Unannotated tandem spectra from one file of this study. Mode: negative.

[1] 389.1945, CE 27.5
M/Z	59.0125	125.0960	163.1119	185.1177	191.1436	209.1176	231.0999	245.1908	289.1808	307.1915
Rel. Int.	480	178	219	182	209	755	585	450	999	439

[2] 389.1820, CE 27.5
M/Z	59.0126	71.0126	73.0282	83.0126	85.0283	89.0232	101.0233	113.0234	119.0339	161.0447
Rel. Int.	999	475	99	63	212	291	314	202	122	193

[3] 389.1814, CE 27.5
M/Z	59.0125	71.0125	73.0282	85.0282	101.0232	113.0232	161.0446	183.0292	329.1608	347.1710
Rel. Int.	999	393	133	230	326	152	164	211	84	627

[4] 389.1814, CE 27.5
M/Z	59.0125	71.0125	73.0282	85.0282	89.0232	101.0232	113.0232	161.0445	329.1599	347.1708
Rel. Int.	999	265	91	116	107	235	122	68	83	430

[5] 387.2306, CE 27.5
M/Z	59.0124	71.4969	101.0234	114.6735
Rel. Int.	999	899	400	386

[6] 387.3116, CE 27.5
M/Z	72.9919	73.0280	75.0075	169.7936	305.9186	363.7623	387.3117
Rel. Int.	165	62	818	29	30	29	999

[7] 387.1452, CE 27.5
M/Z	109.0284	123.0441	125.0234	137.0234	151.0390	203.0710	205.0499	245.0818	289.0718	387.1451
Rel. Int.	319	189	182	113	122	194	146	212	999	374

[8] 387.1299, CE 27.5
M/Z	59.0125	85.0283	109.0284	121.0285	163.0755	165.0550	166.0587	225.0765	226.0798	387.1301
Rel. Int.	131	23	29	279	68	837	40	999	68	255

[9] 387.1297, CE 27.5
M/Z	59.0125	71.0126	85.0282	101.0232	123.0078	125.0235	151.0028	169.0134	181.0499	387.1297
Rel. Int.	217	261	121	193	200	216	146	214	206	999

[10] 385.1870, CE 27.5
M/Z	59.0126	71.0126	85.0283	89.0232	101.0233	113.0235	119.0340	137.0236	165.0186	385.1862
Rel. Int.	999	885	350	661	428	299	303	230	186	356

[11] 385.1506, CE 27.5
M/Z	81.0334	83.0126	125.0235	137.0235	137.0963	139.0755	165.0186	179.1071	223.0973	224.1007
Rel. Int.	65	21	100	93	25	50	42	259	999	65

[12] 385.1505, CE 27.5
M/Z	59.0125	71.0127	85.0283	101.0234	137.0238	165.0184	201.0922
Rel. Int.	999	17	26	13	20	16	11

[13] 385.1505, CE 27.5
M/Z	59.0124	81.0333	125.0234	137.0962	139.0755	151.0027	179.1069	223.0609	223.0970	224.1004
Rel. Int.	21	73	82	35	56	21	284	29	999	64

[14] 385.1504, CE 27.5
M/Z	59.0125	71.0126	85.0284	89.0233	101.0233	113.0234	125.0235	137.0237	165.0187	201.0926
Rel. Int.	999	22	23	15	12	13	16	24	19	12

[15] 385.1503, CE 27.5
M/Z	59.0125	71.0125	85.0282	125.0235	137.0236	148.0522	150.0311	165.0183	174.0164	223.1336
Rel. Int.	999	96	96	98	304	131	85	119	188	108

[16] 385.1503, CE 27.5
M/Z	59.0125	125.0233	137.0234	148.0520	163.0754	165.0186	167.0344	175.0758	229.0863	367.1186
Rel. Int.	999	185	293	117	90	184	78	96	76	159

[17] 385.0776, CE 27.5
M/Z	57.0333	59.0125	85.0283	111.0077	125.0235	129.0183	147.0289	191.0193	205.0346	223.0455
Rel. Int.	182	99	999	141	122	219	123	145	194	858

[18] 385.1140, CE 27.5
M/Z	59.0125	85.0282	115.0025	129.0184	174.0161	175.0235	223.0444	295.0820	325.0926	385.1136
Rel. Int.	129	311	138	114	999	114	332	127	200	931

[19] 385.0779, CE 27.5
M/Z	85.0283	111.0077	129.0185	149.0235	164.0470	191.0192	205.0349	209.0296	223.0453	223.0616
Rel. Int.	999	147	157	137	145	166	161	389	621	133

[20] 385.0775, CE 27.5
M/Z	57.0332	59.0125	71.0125	85.0283	129.0184	134.0363	147.0289	191.0187	193.0499	209.0298
Rel. Int.	148	67	32	999	61	44	90	179	33	94

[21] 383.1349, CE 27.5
M/Z	59.0125	93.0334	94.0367	137.0234	138.0268
Rel. Int.	11	603	17	999	38

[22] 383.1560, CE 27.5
M/Z	59.0125	71.0125	85.0284	101.0232	113.0233	135.0439	147.0653	161.0444	263.1133	291.1085
Rel. Int.	999	394	109	168	79	118	259	174	340	91

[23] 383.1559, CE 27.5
M/Z	59.0125	71.0125	85.0283	101.0233	113.0232	135.0442	147.0654	161.0444	263.1136	291.1094
Rel. Int.	999	301	146	136	104	105	262	128	267	81

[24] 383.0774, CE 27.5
M/Z	121.0285	122.0318	181.0647	191.0347	225.0550	295.0605	311.0928	313.0719	339.0875	383.0769
Rel. Int.	999	43	50	85	78	101	132	186	159	209

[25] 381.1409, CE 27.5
M/Z	59.0126	74.9894	91.0208	93.0000	144.0687	159.0837	161.0631	261.1703	303.0941
Rel. Int.	33	143	454	314	26	999	128	26	30

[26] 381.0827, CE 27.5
M/Z	59.0125	71.0126	85.0282	103.0027	119.0492	149.0447	152.9948	163.0392	191.0550	373.2889
Rel. Int.	999	75	81	183	228	239	148	256	223	74

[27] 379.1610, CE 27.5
M/Z	52.0265	55.9152	59.0125	71.0124	94.9300	101.0234	125.0237	161.0228	186.0440	347.7007
Rel. Int.	20	16	999	36	20	53	23	26	18	22

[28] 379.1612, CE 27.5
M/Z	59.0125	71.0125	89.0232	99.0077	101.0233	113.0235	119.0339	125.0234	149.0447	379.1600
Rel. Int.	993	704	999	213	479	186	223	166	407	327

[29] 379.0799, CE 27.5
M/Z	195.0444	211.0393	239.0346	240.0386	254.0582	267.0298	282.0533	283.0570	297.0767	298.0800
Rel. Int.	68	53	378	29	208	97	853	87	999	98

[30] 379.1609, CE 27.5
M/Z	57.0332	59.0125	71.0125	73.0282	85.0282	89.0232	99.0440	101.0232	125.0233	235.1183
Rel. Int.	999	913	252	114	111	106	702	410	187	291

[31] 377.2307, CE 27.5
M/Z	59.0125	171.1020	195.1387	277.2175	295.2280	296.2314	317.2099	318.2122	361.1998	377.2251
Rel. Int.	212	236	68	358	999	110	342	36	49	182

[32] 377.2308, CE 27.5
M/Z	59.0125	171.1018	277.2173	278.2206	295.2279	296.2309	317.2096	318.2127	361.1998	377.2275
Rel. Int.	224	324	377	32	999	93	316	31	44	183

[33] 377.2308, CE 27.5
M/Z	59.0124	78.9579	99.9247	141.1273	155.1430	241.2171	249.2220	295.2278	296.2309	377.2292
Rel. Int.	10	10	53	98	36	13	86	999	103	24

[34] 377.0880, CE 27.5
M/Z	93.0334	133.0286	135.0442	137.0235	161.0236	179.0343	211.0760	255.0659	273.0770	317.0665
Rel. Int.	369	272	908	185	999	477	247	136	334	163

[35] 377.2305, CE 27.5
M/Z	59.0125	71.0637	155.1431	171.1020	277.2173	278.2206	295.2277	296.2321	317.2099	377.2310
Rel. Int.	265	21	25	268	277	40	999	97	132	213

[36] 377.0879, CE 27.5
M/Z	93.0334	133.0286	134.0366	135.0442	137.0235	155.0341	161.0235	179.0342	211.0759	255.0661
Rel. Int.	175	85	73	999	113	50	239	649	90	66

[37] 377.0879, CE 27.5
M/Z	93.0334	133.0285	135.0441	137.0234	161.0235	179.0343	211.0759	255.0660	273.0767	317.0667
Rel. Int.	368	290	999	181	917	550	235	157	275	130

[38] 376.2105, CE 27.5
M/Z	59.0126	153.1277	169.1593	195.1748	222.1859	223.1898	250.2175	251.2203	294.2074	295.2117
Rel. Int.	78	38	36	89	523	32	423	40	999	83

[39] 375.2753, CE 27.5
M/Z	57.0332	59.0125	73.0282	87.0439	121.1013	137.0962	143.1068	173.1176	217.1440	375.2751
Rel. Int.	190	185	174	245	213	241	223	166	732	999

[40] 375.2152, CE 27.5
M/Z	59.0125	125.0964	185.1176	197.1183	217.0025	293.2124	294.2160	315.1941	316.1971	375.2134
Rel. Int.	176	39	107	28	27	999	93	327	31	37

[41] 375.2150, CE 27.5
M/Z	59.0125	121.1012	171.1019	231.2121	275.2016	278.1133	293.2125	294.2165	315.1942	375.2096
Rel. Int.	428	278	576	73	999	125	710	78	337	273

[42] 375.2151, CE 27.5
M/Z	59.0125	121.1012	171.1018	275.2016	276.2051	278.1135	293.2122	294.2165	315.1941	375.2119
Rel. Int.	375	283	636	999	83	101	732	78	378	256

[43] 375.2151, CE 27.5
M/Z	57.0332	59.0125	69.9233	113.0961	275.2014	293.2125	294.2159	315.1942	316.1970	375.2108
Rel. Int.	62	274	69	206	79	872	63	999	89	72

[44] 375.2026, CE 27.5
M/Z	59.0125	60.0159	71.0126	85.0281	89.0231	101.0233	113.0237	161.0456	315.1825	375.2007
Rel. Int.	999	11	43	28	18	30	23	19	21	16

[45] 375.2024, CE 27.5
M/Z	59.0125	71.0125	73.0284	85.0284	89.0235	101.0234	113.0234	161.0451
Rel. Int.	999	45	12	14	12	26	16	23

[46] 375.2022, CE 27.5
M/Z	59.0125	71.0126	73.0282	85.0283	101.0234	161.0451	174.9915	217.0025	315.1817
Rel. Int.	999	27	10	15	22	17	18	56	12

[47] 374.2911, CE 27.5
M/Z	55.9867	59.0125	70.9598	174.9917	217.0024	262.2389	266.9309	297.7360	314.2695
Rel. Int.	13	999	31	92	335	14	13	13	15

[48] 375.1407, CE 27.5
M/Z	59.0125	71.0125	89.0232	123.0553	124.0589	135.0555	147.0554	165.0659	177.0662	375.1401
Rel. Int.	109	66	56	999	39	97	30	38	165	36

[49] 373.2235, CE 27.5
M/Z	59.0126	71.0126	73.0282	85.0283	89.0232	101.0233	113.0234	119.0339	161.0448	373.2232
Rel. Int.	999	856	98	234	710	585	355	346	260	450

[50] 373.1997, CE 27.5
M/Z	59.0125	93.0334	165.1277	244.1078	247.2068	273.1860	291.1967	292.2005	313.1785	373.1983
Rel. Int.	119	27	212	39	109	56	999	100	114	80

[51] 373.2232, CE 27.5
M/Z	59.0125	71.0125	73.0282	83.0126	85.0282	89.0231	99.0076	101.0232	113.0233	161.0446
Rel. Int.	516	999	327	155	515	171	151	831	417	408

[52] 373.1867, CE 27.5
M/Z	59.0125	71.0125	73.0282	85.0282	89.0232	101.0233	113.0232	161.0446	183.0291	331.1768
Rel. Int.	999	59	14	24	19	28	26	17	12	13

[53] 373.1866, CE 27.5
M/Z	59.0125	71.0125	89.0232	101.0232	209.0815	210.0841	211.0863	285.0405	313.1078	373.1856
Rel. Int.	999	152	105	104	80	60	88	53	78	56

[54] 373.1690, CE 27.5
M/Z	63.9611	79.9560	80.9639	171.1017	173.0634	189.0583	201.1127	293.2120	355.1582	373.1686
Rel. Int.	599	999	358	71	91	455	98	74	75	371

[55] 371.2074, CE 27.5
M/Z	59.0125	71.0125	73.0282	83.0126	85.0282	89.0232	101.0232	113.0233	161.0446	371.2071
Rel. Int.	660	999	334	190	474	224	872	431	462	280

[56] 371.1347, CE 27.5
M/Z	59.0125	71.0125	85.0283	89.0232	101.0231	113.0233	119.0339	125.0233	209.0449	371.1374
Rel. Int.	651	388	313	553	244	198	226	999	184	165

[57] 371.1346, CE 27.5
M/Z	59.0125	71.0126	78.9058	83.0124	123.0441	125.0235	130.0863	139.0022	149.0597	167.0338
Rel. Int.	999	15	14	16	19	26	17	14	29	55

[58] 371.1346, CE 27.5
M/Z	71.0125	81.0333	83.0125	122.0362	123.0806	125.0233	125.0597	165.0913	209.0814	210.0848
Rel. Int.	16	49	17	18	18	81	41	258	999	55

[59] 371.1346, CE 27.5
M/Z	95.0490	125.0235	125.0597	165.0913	167.0342	179.1072	209.0815	221.0816	251.0923	281.1034
Rel. Int.	107	204	100	126	116	103	272	75	999	250

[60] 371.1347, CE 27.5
M/Z	59.0125	71.0124	85.0282	89.0232	109.0280	113.0234	125.0231	165.0908	167.0338	209.0291
Rel. Int.	999	21	16	22	20	12	20	19	11	19

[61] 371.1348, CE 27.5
M/Z	81.0333	123.0806	125.0234	125.0598	147.0807	151.0027	165.0912	191.0702	209.0813	210.0846
Rel. Int.	50	25	53	48	13	12	240	18	999	59

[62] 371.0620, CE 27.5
M/Z	57.0332	59.0126	70.0080	70.0122	71.0126	85.0282	89.0234	133.0132	191.0188	209.0298
Rel. Int.	80	102	58	50	109	658	50	51	200	999

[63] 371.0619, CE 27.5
M/Z	57.0332	59.0125	71.0126	85.0283	87.0076	89.0233	129.0184	133.0134	191.0192	209.0299
Rel. Int.	77	71	86	644	59	48	47	62	169	999

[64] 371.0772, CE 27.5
M/Z	121.0285	122.0319	179.0343	371.0769
Rel. Int.	999	33	102	90

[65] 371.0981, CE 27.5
M/Z	81.0333	83.0125	123.0441	125.0233	167.0341	168.0376	181.0497	191.0342	209.0448	221.0450
Rel. Int.	43	29	358	46	999	40	30	196	93	25

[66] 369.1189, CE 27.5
M/Z	59.0125	71.0125	73.0282	83.0126	101.0232	125.0234	147.0442	148.0476	192.0053	207.0298
Rel. Int.	198	138	154	52	120	28	999	44	30	30

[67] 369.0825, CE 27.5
M/Z	57.0332	85.0282	111.0076	119.0491	129.0182	147.0441	163.0391	190.9980	205.0349	223.0454
Rel. Int.	224	999	285	205	425	160	231	138	233	357

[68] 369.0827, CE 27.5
M/Z	57.0333	59.0125	83.0126	85.0282	111.0077	119.0492	129.0184	163.0397	205.0348	223.0454
Rel. Int.	126	87	137	727	251	158	311	194	374	999

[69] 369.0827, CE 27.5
M/Z	72.9918	81.0333	85.0282	99.0076	125.0234	129.0183	143.0342	147.0289	205.0347	223.0455
Rel. Int.	269	258	114	164	666	286	86	99	460	999

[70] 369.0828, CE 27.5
M/Z	57.0332	59.0125	71.0126	83.0125	85.0283	101.0232	111.0077	129.0184	205.0347	223.0455
Rel. Int.	198	104	107	112	999	98	349	312	298	693

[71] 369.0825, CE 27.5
M/Z	72.9918	75.0074	81.0333	85.0282	99.0075	125.0233	129.0181	143.0342	205.0347	223.0454
Rel. Int.	356	131	496	478	247	999	153	128	720	464

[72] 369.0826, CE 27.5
M/Z	72.9918	75.0074	81.0333	85.0283	99.0075	125.0234	129.0183	143.0340	205.0349	223.0454
Rel. Int.	391	122	419	468	296	999	216	162	689	521

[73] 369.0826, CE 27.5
M/Z	72.9918	75.0076	81.0333	85.0283	99.0076	125.0234	129.0184	143.0342	205.0347	223.0455
Rel. Int.	402	109	487	460	269	999	223	178	856	662

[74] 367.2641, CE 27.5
M/Z	133.0646	149.0962	150.0994	205.1592	206.1629	295.1705	328.1676	367.2640
Rel. Int.	124	980	54	566	50	38	28	999

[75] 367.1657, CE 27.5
M/Z	59.0124	121.0282	195.1386	221.1540	223.1334	245.1169	281.0808	291.1960	309.2074	367.1653
Rel. Int.	74	77	149	77	91	148	112	199	544	999

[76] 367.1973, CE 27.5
M/Z	59.0125	71.0125	85.0281	101.0232	113.0236	119.0491	134.0365	161.0451	163.0391	307.1757
Rel. Int.	999	27	28	36	16	86	17	25	61	63

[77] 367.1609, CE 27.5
M/Z	59.0125	71.0125	73.0282	85.0283	89.0232	101.0233	113.0234	161.0446	235.1185	367.1605
Rel. Int.	504	592	287	430	163	589	209	256	999	594

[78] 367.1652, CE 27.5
M/Z	59.0124	69.0333	97.0282	137.0963	171.1020	291.1955	309.2069	313.1774	331.1882	367.1654
Rel. Int.	63	39	289	123	176	43	556	35	37	999

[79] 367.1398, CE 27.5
M/Z	59.0126	71.0124	121.0284	147.0444	148.0521	149.0552	163.0395	163.0756	164.0790
Rel. Int.	52	14	225	22	999	43	52	632	32

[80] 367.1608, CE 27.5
M/Z	59.0125	71.0126	73.0281	85.0282	101.0232	113.0232	119.0492	161.0446	235.1184	367.1603
Rel. Int.	493	719	363	513	737	234	236	218	999	631

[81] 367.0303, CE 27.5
M/Z	99.0074	111.0076	123.0078	125.0234	139.0026	141.0187	153.0184	154.9973	166.9978	194.9928
Rel. Int.	426	527	425	590	999	496	653	590	669	855

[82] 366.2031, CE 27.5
M/Z	95.0238	97.0394	109.0398	134.0349	196.1699	210.1859	279.2076	304.2031	322.2126	366.2020
Rel. Int.	155	133	102	349	823	122	999	433	98	100

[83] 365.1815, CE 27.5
M/Z	59.0125	71.0125	85.0284	89.0232	101.0235	113.0233	119.0341	143.0338	161.0444	179.0556
Rel. Int.	999	88	12	111	36	39	41	11	17	26

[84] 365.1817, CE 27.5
M/Z	59.0125	60.0159	71.0127	123.0082	125.0235	306.1360
Rel. Int.	999	15	13	10	33	14

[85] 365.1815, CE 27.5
M/Z	59.0125	78.9577	152.9952	297.9410	365.1869
Rel. Int.	999	17	27	10	10

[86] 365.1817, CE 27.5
M/Z	59.0125	71.0126	73.0282	83.0127	85.0282	101.0233	113.0233	161.0450	305.1601	365.1815
Rel. Int.	999	189	72	39	99	148	64	50	56	672

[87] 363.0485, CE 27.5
M/Z	208.0523	209.0603	224.0462	225.0547	251.0343	252.0426	253.0503	254.0538	281.0455	282.0491
Rel. Int.	22	36	26	32	26	37	389	23	999	83

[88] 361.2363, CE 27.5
M/Z	59.0125	59.9326	64.9453	69.8841	138.0426	279.2330	280.2366	361.2348
Rel. Int.	179	24	19	116	21	999	68	118

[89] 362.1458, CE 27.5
M/Z	59.0125	71.0125	85.0282	89.0231	101.0231	140.0708	141.0744	183.1011	189.1623	201.1123
Rel. Int.	999	57	27	32	38	664	33	22	13	23

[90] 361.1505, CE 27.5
M/Z	55.0176	59.0125	71.0125	73.0282	83.0126	85.0282	89.0232	101.0232	113.0232	361.1502
Rel. Int.	68	436	436	141	97	235	114	355	170	999

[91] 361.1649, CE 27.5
M/Z	109.0285	121.0285	122.0365	137.0236	147.0443	161.0600	165.0550	179.0707	346.1424	361.1660
Rel. Int.	116	392	241	60	173	73	394	153	117	999

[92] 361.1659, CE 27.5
M/Z	109.0284	121.0285	122.0365	137.0235	147.0443	161.0600	165.0549	179.0707	346.1416	361.1649
Rel. Int.	93	390	245	54	169	63	435	170	116	999

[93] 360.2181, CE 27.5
M/Z	69.9625	107.0490	133.0525	134.0602	135.0633	196.1705	208.1702	210.1858	316.2280	360.2188
Rel. Int.	33	55	89	999	32	47	39	201	49	65

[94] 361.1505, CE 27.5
M/Z	57.0333	59.0126	71.0125	73.0282	83.0127	85.0283	89.0232	101.0233	113.0234	361.1503
Rel. Int.	64	384	435	130	105	226	129	387	146	999

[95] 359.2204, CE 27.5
M/Z	59.0125	277.2172	278.2209	359.2208
Rel. Int.	266	999	89	147

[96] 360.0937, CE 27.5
M/Z	59.0125	71.0126	85.0284	89.0235	101.0233	108.0206	108.0444	113.0234	138.0187	139.0221
Rel. Int.	86	40	18	10	25	85	15	12	999	33

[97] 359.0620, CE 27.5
M/Z	69.8872	83.0126	107.0129	109.0284	125.0235	151.0027	153.0184	178.9980	315.0724	359.0608
Rel. Int.	47	156	41	67	364	186	999	38	59	53

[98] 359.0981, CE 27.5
M/Z	71.0124	101.0231	123.0077	125.0233	139.0025	140.0108	151.0027	168.0055	169.0133	359.0981
Rel. Int.	56	64	159	140	56	49	114	48	163	999

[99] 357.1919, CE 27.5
M/Z	59.0125	71.0126	73.0282	83.0126	85.0283	89.0233	101.0232	113.0234	161.0444	315.1831
Rel. Int.	999	63	22	24	36	10	29	11	27	13

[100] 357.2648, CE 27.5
M/Z	59.0126	99.0804	121.0284	127.1119	139.1116	199.1334	211.1698	239.1647	257.1756	357.2643
Rel. Int.	105	85	71	29	102	210	38	203	97	999

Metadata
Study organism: Indigofera bungeana
Mass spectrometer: Q Exactive
Data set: Reference metabolome of Indigofera bungeana, several tissues, redundant spectra removed
